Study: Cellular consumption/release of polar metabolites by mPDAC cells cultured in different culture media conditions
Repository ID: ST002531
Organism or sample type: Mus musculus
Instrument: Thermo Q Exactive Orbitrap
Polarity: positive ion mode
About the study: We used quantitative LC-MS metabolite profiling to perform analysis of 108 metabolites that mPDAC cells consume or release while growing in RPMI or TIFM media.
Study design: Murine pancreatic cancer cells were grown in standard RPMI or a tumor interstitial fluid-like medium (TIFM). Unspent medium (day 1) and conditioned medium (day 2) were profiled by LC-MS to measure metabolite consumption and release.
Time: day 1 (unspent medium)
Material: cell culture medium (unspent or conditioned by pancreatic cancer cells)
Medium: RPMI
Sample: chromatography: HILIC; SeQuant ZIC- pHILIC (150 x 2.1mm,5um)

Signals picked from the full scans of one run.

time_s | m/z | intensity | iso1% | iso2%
651 | 113.164 | 3.9e7 | 4 | -
653 | 104.107 | 7.6e7 | 0 | -
658 | 122.071 | 6.4e5 | - | -
659 | 100.112 | 6.6e5 | 9 | -
662 | 105.043 | 1.1e6 | 4 | -
663 | 241.032 | 8.6e6 | 6 | 8
663 | 263.014 | 3.3e6 | 6 | 9
663 | 144.048 | 8.4e5 | 8 | -
663 | 122.071 | 6.9e5 | 8 | -
665 | 265.113 | 1.3e7 | 12 | 4
666 | 337.173 | 1.4e6 | 12 | -
669 | 296.098 | 2.2e6 | 12 | -
669 | 278.088 | 9.9e5 | 9 | -
670 | 104.107 | 1.1e7 | - | -
681 | 230.099 | 7.8e5 | - | -
693 | 130.050 | 2.0e6 | - | -
703 | 337.172 | 1.2e8 | 13 | 2
703 | 319.162 | 1.9e6 | - | -
703 | 441.146 | 1.2e6 | - | -
720 | 104.071 | 7.1e6 | - | -
722 | 156.077 | 3.6e6 | - | -
722 | 162.097 | 8.6e5 | - | -
741 | 104.071 | 7.4e6 | - | -
741 | 309.166 | 4.3e6 | 13 | 2
741 | 157.170 | 1.2e6 | - | -
756 | 156.077 | 2.7e6 | - | -
769 | 147.077 | 2.0e6 | - | -
772 | 134.101 | 1.1e6 | - | -
778 | 338.342 | 1.3e6 | - | -
779 | 133.098 | 4.8e7 | 6 | -
779 | 138.114 | 3.9e7 | 0 | -
779 | 120.104 | 1.3e6 | - | -
779 | 137.111 | 1.2e6 | - | -
780 | 116.071 | 5.0e6 | - | -
780 | 115.087 | 2.0e6 | 5 | -
781 | 121.088 | 3.7e6 | - | -
784 | 116.071 | 4.7e6 | 5 | 1
803 | 104.071 | 6.6e6 | - | -
823 | 105.043 | 8.7e5 | - | -
830 | 104.071 | 6.7e6 | - | -
830 | 105.043 | 7.2e5 | - | -
841 | 234.078 | 7.1e5 | - | -
843 | 147.113 | 5.6e7 | 7 | -
843 | 153.133 | 7.3e6 | - | -
844 | 130.087 | 2.4e7 | 6 | -
846 | 136.107 | 1.5e6 | - | -
846 | 129.103 | 1.2e6 | - | -
846 | 358.201 | 1.0e6 | 14 | -
847 | 84.081 | 7.0e5 | 6 | -
871 | 175.104 | 9.0e5 | - | -
871 | 219.084 | 6.5e5 | - | -
874 | 175.109 | 2.0e6 | - | -
874 | 175.091 | 6.7e5 | - | -
876 | 70.065 | 1.5e6 | - | -
877 | 158.093 | 3.2e6 | 10 | -
877 | 386.207 | 1.5e6 | - | -
877 | 355.251 | 8.5e5 | - | -
878 | 175.119 | 7.1e8 | 7 | -
878 | 181.139 | 1.2e8 | - | -
878 | 180.136 | 4.4e6 | - | -
878 | 182.137 | 1.7e6 | - | -
878 | 371.213 | 8.9e5 | - | -
879 | 176.117 | 9.2e6 | 6 | -
879 | 130.098 | 2.7e6 | - | -
879 | 197.101 | 1.6e6 | - | -
879 | 116.071 | 6.4e5 | - | -
880 | 349.231 | 2.6e6 | 12 | -
880 | 175.136 | 1.1e6 | - | -
880 | 181.131 | 8.6e5 | - | -
881 | 175.111 | 5.3e6 | - | -
881 | 175.144 | 1.0e6 | - | -
883 | 175.112 | 3.5e6 | - | -
883 | 175.148 | 7.8e5 | - | -
886 | 175.127 | 5.1e6 | - | -
886 | 175.132 | 1.5e6 | - | -
886 | 181.148 | 8.4e5 | - | -
926 | 130.098 | 1.2e6 | - | -
934 | 104.071 | 5.5e6 | - | -
943 | 104.071 | 5.0e6 | - | -
948 | 104.071 | 5.1e6 | - | -
960 | 104.071 | 6.0e6 | - | -
